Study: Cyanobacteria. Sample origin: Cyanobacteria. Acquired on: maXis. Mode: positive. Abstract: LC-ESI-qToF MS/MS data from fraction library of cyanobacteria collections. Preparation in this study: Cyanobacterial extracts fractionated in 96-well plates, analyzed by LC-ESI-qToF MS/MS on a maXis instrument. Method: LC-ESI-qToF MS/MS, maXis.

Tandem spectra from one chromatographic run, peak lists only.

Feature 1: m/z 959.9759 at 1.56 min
[959.966, 999]
[830.784, 125]
[619.792, 94]
[658.386, 94]
[878.321, 94]
[616.768, 92]
[548.783, 88]
[435.918, 83]
[680.199, 79]
[838.972, 79]
[255.125, 73]
[372.782, 73]
[565.732, 73]
[817.210, 73]

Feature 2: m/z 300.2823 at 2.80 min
[300.278, 999]
[162.975, 460]
[240.986, 208]
[164.116, 150]
[172.102, 142]
[257.980, 121]
[284.202, 119]
[263.732, 117]
[135.043, 111]
[239.093, 105]
[298.155, 103]
[113.985, 97]
[285.085, 95]
[165.125, 90]

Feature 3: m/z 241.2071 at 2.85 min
[162.972, 999]
[138.987, 755]
[123.117, 674]
[158.157, 593]
[215.126, 389]
[213.172, 337]
[239.162, 337]
[175.062, 302]
[164.975, 290]
[177.981, 290]
[141.144, 285]
[183.102, 285]
[149.020, 279]
[180.989, 279]

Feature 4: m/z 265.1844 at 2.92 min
[207.138, 999]
[151.075, 370]
[165.091, 175]
[205.124, 137]
[152.077, 105]
[191.105, 93]
[225.111, 85]
[195.031, 80]
[123.078, 75]
[263.175, 75]
[148.940, 74]
[208.141, 74]
[179.154, 72]
[186.084, 71]

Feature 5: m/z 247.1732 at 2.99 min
[191.107, 999]
[205.122, 644]
[179.105, 206]
[177.090, 150]
[163.078, 124]
[149.060, 122]
[206.126, 121]
[178.100, 117]
[192.107, 115]
[245.099, 104]
[145.100, 94]
[173.097, 88]
[135.082, 83]
[149.099, 71]

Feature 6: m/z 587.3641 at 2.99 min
[305.173, 999]
[303.158, 180]
[306.176, 168]
[304.160, 92]
[307.181, 32]

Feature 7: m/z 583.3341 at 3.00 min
[305.171, 999]
[303.156, 252]
[304.167, 194]
[306.178, 117]
[327.158, 50]
[129.987, 44]
[483.237, 44]
[303.204, 43]
[227.107, 41]
[123.040, 39]
[301.146, 39]
[92.965, 37]
[415.211, 37]
[483.968, 37]

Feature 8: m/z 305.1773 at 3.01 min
[305.174, 999]
[303.158, 359]
[229.121, 58]
[245.111, 57]
[213.095, 55]
[188.104, 53]
[218.991, 53]
[113.059, 44]
[212.006, 43]
[219.075, 40]
[276.946, 40]
[168.973, 39]
[303.114, 39]
[113.095, 38]

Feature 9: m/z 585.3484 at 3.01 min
[305.172, 999]
[303.155, 390]
[304.158, 202]
[306.175, 130]
[136.977, 56]
[307.181, 50]
[242.961, 48]
[285.143, 47]
[344.188, 46]
[286.997, 45]
[227.109, 42]
[246.117, 41]
[286.155, 39]
[424.689, 38]

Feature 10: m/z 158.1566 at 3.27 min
[158.154, 999]
[102.091, 123]
[116.976, 31]
[128.072, 27]
[99.953, 23]
[121.096, 20]
[102.112, 18]
[99.911, 16]
[124.954, 16]
[124.987, 15]
[148.981, 15]

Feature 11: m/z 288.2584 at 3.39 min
[286.308, 999]
[227.200, 543]
[286.249, 531]
[187.022, 393]
[106.089, 368]
[229.938, 368]
[247.085, 356]
[266.988, 356]
[278.125, 312]
[223.171, 306]
[160.138, 300]
[246.097, 300]
[286.161, 293]
[230.956, 287]

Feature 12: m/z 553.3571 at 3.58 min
[287.162, 999]
[289.177, 650]
[290.178, 185]
[288.166, 126]
[496.471, 45]
[271.907, 44]
[285.138, 43]
[518.473, 42]
[293.206, 41]
[337.898, 40]
[156.134, 39]
[403.777, 39]
[418.248, 39]
[551.300, 39]

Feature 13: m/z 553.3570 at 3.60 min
[287.162, 999]
[288.165, 311]
[289.175, 194]
[218.960, 88]
[289.138, 86]
[465.079, 74]
[519.516, 74]
[290.177, 73]
[333.966, 73]
[492.055, 71]
[226.951, 68]
[286.148, 68]
[346.876, 68]
[390.896, 65]

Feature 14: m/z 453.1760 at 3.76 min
[334.927, 999]
[314.947, 881]
[451.209, 846]
[451.319, 728]
[405.839, 711]
[229.995, 643]
[276.153, 643]
[393.217, 643]
[373.202, 626]
[232.980, 609]
[234.048, 609]
[410.886, 593]

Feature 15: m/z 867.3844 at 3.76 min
[453.167, 999]
[454.171, 239]
[455.172, 121]
[437.191, 58]

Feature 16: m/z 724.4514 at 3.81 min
[437.194, 999]
[438.195, 256]
[439.197, 102]
[279.058, 34]
[410.833, 32]

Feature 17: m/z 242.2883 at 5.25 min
[194.093, 999]
[205.060, 881]
[225.144, 847]
[213.152, 813]
[172.084, 762]
[201.055, 711]
[201.081, 677]
[135.974, 660]
[201.016, 660]
[160.985, 627]

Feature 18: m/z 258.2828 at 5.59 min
[258.280, 999]
[256.300, 92]
[99.032, 88]
[200.083, 70]
[197.969, 69]
[115.910, 65]
[186.033, 65]
[173.974, 63]
[123.971, 62]
[187.055, 62]
[202.075, 59]
[253.033, 59]
[256.269, 59]
[214.922, 57]

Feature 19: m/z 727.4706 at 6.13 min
[724.490, 999]
[601.359, 679]
[587.859, 653]
[466.755, 589]
[306.125, 576]
[265.962, 538]
[392.205, 512]
[392.824, 512]
[647.375, 512]
[621.327, 500]
[724.966, 500]
[173.007, 487]
[430.854, 487]
[712.758, 474]

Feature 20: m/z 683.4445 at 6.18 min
[679.477, 999]
[232.984, 786]
[291.237, 706]
[388.983, 706]
[249.220, 679]
[288.918, 626]
[680.474, 612]
[232.850, 600]
[132.974, 586]
[579.694, 586]
[614.065, 586]
[591.314, 573]
[337.112, 559]
[597.322, 559]

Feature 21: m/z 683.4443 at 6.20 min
[683.434, 999]
[274.137, 27]
[139.071, 25]
[379.264, 24]
[290.131, 24]
[133.087, 23]
[391.208, 22]
[558.295, 22]
[170.095, 22]
[200.954, 22]
[645.785, 22]
[135.011, 21]
[259.119, 21]
[230.116, 20]

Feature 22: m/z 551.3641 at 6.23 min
[526.984, 999]
[158.967, 984]
[527.504, 861]
[331.216, 846]
[519.521, 846]
[529.727, 846]
[425.205, 830]
[303.287, 784]
[418.884, 769]
[479.263, 738]
[510.975, 676]
[465.239, 661]
[474.050, 661]
[549.135, 661]

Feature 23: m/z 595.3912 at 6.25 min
[199.099, 999]
[243.122, 821]
[319.111, 694]
[452.827, 547]
[288.915, 536]
[317.110, 536]
[303.148, 526]
[260.932, 515]
[319.247, 515]
[244.125, 473]
[315.185, 463]
[331.168, 463]
[301.145, 442]
[343.006, 442]

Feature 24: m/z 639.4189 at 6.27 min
[553.297, 999]
[287.148, 875]
[636.449, 669]
[186.086, 487]
[141.057, 421]
[301.162, 404]
[421.797, 396]
[229.115, 371]
[203.075, 363]
[301.133, 363]
[375.209, 363]
[436.864, 363]
[303.165, 347]
[419.226, 347]

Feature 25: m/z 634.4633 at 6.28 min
[617.422, 999]
[247.202, 922]
[279.168, 915]
[147.079, 592]
[301.144, 592]
[133.082, 546]
[618.434, 484]
[391.208, 423]
[121.065, 407]
[215.088, 384]
[137.130, 346]
[311.194, 346]
[135.121, 338]
[360.926, 338]

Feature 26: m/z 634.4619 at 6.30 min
[634.454, 999]
[617.425, 329]
[247.205, 198]
[291.226, 127]
[618.427, 116]
[177.131, 114]
[491.286, 114]
[553.303, 111]
[333.240, 100]
[302.140, 97]
[221.149, 91]
[399.255, 84]
[509.981, 84]
[294.940, 80]

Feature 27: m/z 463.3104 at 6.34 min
[463.304, 999]
[337.157, 123]
[127.036, 98]
[460.208, 83]
[240.115, 80]
[376.208, 75]
[265.965, 74]
[393.230, 74]
[99.050, 70]
[248.975, 70]
[417.175, 70]
[183.067, 67]
[215.089, 65]
[293.159, 65]

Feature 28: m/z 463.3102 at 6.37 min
[377.203, 999]
[154.990, 543]
[378.195, 441]
[202.078, 382]
[378.020, 367]
[407.212, 345]
[452.132, 345]
[111.040, 338]
[156.074, 338]
[171.064, 338]
[215.085, 323]
[379.194, 323]
[447.296, 323]
[405.214, 316]

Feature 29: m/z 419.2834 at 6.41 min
[419.277, 999]
[333.170, 65]
[337.145, 42]
[232.738, 38]
[335.051, 38]
[286.953, 34]
[407.196, 34]
[118.946, 33]
[156.893, 33]
[155.068, 32]
[340.857, 32]
[171.059, 31]
[352.895, 29]
[293.137, 29]

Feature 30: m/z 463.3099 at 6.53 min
[461.195, 999]
[437.797, 651]
[156.080, 641]
[337.156, 608]
[367.855, 608]
[288.922, 597]
[188.148, 532]
[209.175, 521]
[215.099, 510]
[133.086, 489]
[394.945, 478]
[256.959, 467]
[115.075, 445]
[327.927, 434]

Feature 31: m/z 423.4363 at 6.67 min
[423.431, 999]
[140.143, 283]
[242.852, 113]
[311.981, 107]
[369.334, 102]
[298.890, 98]
[341.188, 94]
[222.001, 92]
[239.157, 92]
[220.936, 88]
[421.203, 88]
[315.234, 86]
[420.287, 86]
[152.048, 84]

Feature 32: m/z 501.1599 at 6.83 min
[226.952, 999]
[223.097, 804]
[300.056, 792]
[221.152, 719]
[457.158, 706]
[455.166, 682]
[158.965, 621]
[172.115, 609]
[359.208, 609]
[499.267, 597]
[118.045, 548]
[302.051, 548]
[433.183, 548]
[262.923, 536]

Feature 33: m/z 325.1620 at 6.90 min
[119.086, 999]
[286.312, 803]
[150.050, 594]
[180.074, 360]
[282.039, 348]
[115.058, 341]
[261.103, 329]
[292.934, 329]
[159.002, 310]
[247.245, 285]
[323.224, 278]
[299.090, 266]
[300.910, 266]
[323.063, 266]

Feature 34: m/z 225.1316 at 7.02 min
[147.081, 999]
[148.085, 256]
[120.088, 130]
[117.066, 106]
[225.128, 97]
[128.062, 96]
[165.089, 80]
[91.052, 76]
[145.068, 76]
[129.072, 73]
[186.952, 68]
[192.083, 68]
[115.050, 67]
[180.117, 67]

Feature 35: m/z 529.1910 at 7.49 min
[172.116, 999]
[173.118, 148]
[471.103, 148]
[117.061, 138]
[328.065, 136]
[527.339, 133]
[117.020, 123]
[269.207, 115]
[398.882, 115]
[481.894, 115]
[288.924, 113]
[357.181, 108]
[491.809, 108]
[238.044, 103]

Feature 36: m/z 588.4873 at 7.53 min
[459.325, 999]
[460.327, 370]
[130.159, 335]
[403.270, 134]
[461.334, 87]
[458.306, 63]
[149.129, 62]
[277.206, 60]
[121.102, 58]
[253.150, 58]
[243.176, 57]
[348.204, 57]
[266.178, 54]
[132.985, 53]

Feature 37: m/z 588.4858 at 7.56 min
[459.324, 999]
[588.477, 568]
[460.328, 377]
[130.161, 132]
[461.328, 132]
[177.127, 129]
[256.192, 88]
[197.124, 64]
[585.472, 64]
[537.304, 62]
[220.258, 61]
[248.121, 61]
[211.117, 60]
[405.262, 60]

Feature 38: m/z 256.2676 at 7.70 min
[102.089, 999]
[195.134, 999]
[237.225, 604]
[163.156, 582]
[180.005, 582]
[125.094, 571]
[128.115, 571]
[175.104, 549]
[235.963, 527]
[237.160, 527]
[117.089, 516]
[199.995, 505]
[240.278, 505]
[239.184, 483]

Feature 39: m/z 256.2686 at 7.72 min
[164.075, 999]
[116.107, 876]
[254.186, 841]
[102.091, 824]
[159.117, 789]
[177.159, 736]
[213.927, 648]
[241.127, 631]
[234.892, 614]
[239.148, 614]

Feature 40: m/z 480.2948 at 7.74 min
[477.278, 999]
[470.351, 683]
[254.285, 670]
[477.765, 657]
[167.056, 618]
[296.853, 605]
[243.237, 578]
[287.273, 565]
[288.928, 565]
[295.193, 552]
[353.366, 486]
[346.872, 473]
[347.877, 473]
[409.862, 473]

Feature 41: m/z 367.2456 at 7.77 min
[156.134, 999]
[365.103, 980]
[258.846, 961]
[352.252, 851]
[184.888, 777]
[358.276, 777]
[201.086, 721]
[325.201, 684]
[365.152, 573]
[365.265, 518]

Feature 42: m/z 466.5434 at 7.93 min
[463.273, 999]
[428.984, 978]
[313.202, 936]
[427.283, 936]
[189.082, 853]
[218.028, 832]
[463.775, 832]
[208.131, 812]
[258.897, 791]
[463.471, 728]
[460.144, 603]

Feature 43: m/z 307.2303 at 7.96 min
[305.157, 999]
[259.239, 561]
[175.159, 251]
[305.108, 227]
[181.125, 192]
[259.884, 188]
[283.936, 188]
[289.927, 188]
[145.101, 180]
[305.252, 180]
[225.158, 172]
[297.708, 161]
[287.242, 153]
[305.216, 153]

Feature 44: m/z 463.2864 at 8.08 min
[427.263, 999]
[327.935, 899]
[433.190, 899]
[223.135, 849]
[429.153, 832]
[327.877, 799]
[304.132, 766]
[395.324, 749]
[313.209, 732]
[430.998, 732]
[394.319, 716]
[241.001, 666]
[420.918, 666]
[253.847, 616]

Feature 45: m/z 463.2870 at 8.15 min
[327.931, 999]
[460.357, 895]
[178.124, 874]
[105.068, 854]
[347.911, 833]
[461.186, 833]
[451.222, 812]
[416.220, 791]
[214.912, 728]
[461.352, 728]

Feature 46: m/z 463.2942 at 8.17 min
[142.935, 999]
[323.230, 808]
[460.793, 749]
[461.300, 676]
[280.156, 646]
[311.011, 602]
[419.303, 602]
[422.873, 602]
[242.285, 573]
[367.760, 558]
[394.241, 558]
[460.327, 558]
[127.148, 544]
[143.945, 544]

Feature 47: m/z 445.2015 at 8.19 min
[295.189, 999]
[429.227, 999]
[219.178, 978]
[378.693, 978]
[443.245, 956]
[251.203, 934]
[165.086, 869]
[244.915, 804]
[151.077, 782]
[317.187, 782]
[288.135, 760]
[385.200, 760]
[442.284, 760]
[384.189, 652]

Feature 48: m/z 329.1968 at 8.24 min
[251.142, 999]
[327.230, 289]
[252.145, 204]
[105.070, 187]
[286.309, 80]
[217.096, 69]
[169.060, 59]
[218.110, 58]
[145.100, 57]
[103.056, 56]
[203.087, 56]
[145.076, 55]
[106.071, 54]
[132.023, 53]

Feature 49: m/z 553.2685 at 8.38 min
[551.355, 999]
[357.221, 341]
[280.892, 329]
[529.490, 318]
[470.211, 295]
[374.201, 289]
[540.311, 289]
[461.171, 266]
[538.014, 266]
[199.089, 248]
[478.180, 248]
[515.344, 248]
[377.465, 237]
[519.001, 237]

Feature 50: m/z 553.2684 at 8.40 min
[551.355, 999]
[420.888, 336]
[405.176, 331]
[285.113, 315]
[345.944, 299]
[528.008, 299]
[510.006, 278]
[334.215, 272]
[482.258, 267]
[381.205, 256]
[458.943, 256]
[508.985, 251]
[419.180, 240]
[200.101, 235]

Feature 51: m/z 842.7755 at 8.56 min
[466.536, 999]
[399.210, 741]
[467.537, 348]
[226.951, 293]
[400.214, 282]
[262.927, 156]
[401.209, 135]
[402.202, 122]
[430.904, 119]
[400.255, 113]
[464.922, 109]
[552.835, 100]
[839.401, 100]
[348.250, 94]

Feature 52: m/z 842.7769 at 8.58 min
[466.534, 999]
[399.210, 789]
[467.539, 324]
[400.211, 154]
[401.212, 151]
[566.891, 94]
[554.891, 85]
[401.283, 82]
[767.760, 82]
[529.288, 79]
[336.909, 76]
[635.870, 72]
[772.488, 66]
[840.573, 66]

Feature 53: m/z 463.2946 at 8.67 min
[242.283, 999]
[423.144, 717]
[460.277, 692]
[419.284, 666]
[423.181, 628]
[157.081, 576]
[89.036, 551]
[248.201, 551]
[395.242, 538]
[461.182, 525]
[346.010, 474]
[392.343, 461]
[399.200, 461]

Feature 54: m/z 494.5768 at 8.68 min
[226.948, 999]
[362.927, 943]
[492.560, 929]
[491.295, 915]
[386.269, 717]
[373.200, 662]
[492.218, 662]
[217.081, 633]
[454.192, 619]
[214.923, 605]
[413.679, 591]
[427.256, 591]
[486.844, 591]
[422.657, 577]

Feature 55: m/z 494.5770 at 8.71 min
[362.922, 999]
[223.285, 947]
[453.306, 895]
[453.196, 844]
[455.355, 826]
[492.308, 809]
[226.950, 758]
[168.925, 740]
[259.072, 706]
[467.259, 672]
[491.174, 672]
[158.960, 654]
[347.259, 637]
[483.175, 637]

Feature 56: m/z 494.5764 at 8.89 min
[226.954, 999]
[288.918, 861]
[289.922, 732]
[276.188, 495]
[463.267, 485]
[490.473, 475]
[243.288, 465]
[220.937, 455]
[459.420, 455]
[455.360, 445]
[139.042, 425]
[342.945, 425]
[270.316, 415]
[270.968, 406]

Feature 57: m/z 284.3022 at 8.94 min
[220.201, 999]
[222.175, 784]
[129.990, 722]
[131.089, 722]
[268.265, 707]
[159.913, 584]
[245.085, 553]
[260.882, 553]

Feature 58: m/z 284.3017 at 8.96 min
[111.084, 999]
[247.240, 905]
[215.887, 886]
[279.938, 829]
[158.148, 811]
[219.089, 811]
[197.123, 792]
[160.830, 773]
[102.092, 754]
[175.098, 754]
[240.265, 754]
[265.259, 754]
[282.274, 754]
[230.970, 735]

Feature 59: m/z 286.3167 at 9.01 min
[284.293, 999]
[284.340, 228]
[220.940, 216]
[268.300, 204]
[216.057, 160]
[158.966, 157]
[185.137, 154]
[190.963, 136]
[157.099, 133]
[284.230, 130]
[107.089, 127]
[235.159, 115]
[161.128, 112]
[140.107, 106]

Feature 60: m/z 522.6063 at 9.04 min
[522.599, 999]
[271.322, 202]
[520.580, 125]
[480.315, 112]
[264.928, 110]
[456.856, 110]
[270.317, 103]
[507.500, 103]
[374.186, 99]
[398.915, 97]
[187.056, 92]
[388.847, 90]
[248.004, 86]
[233.122, 83]
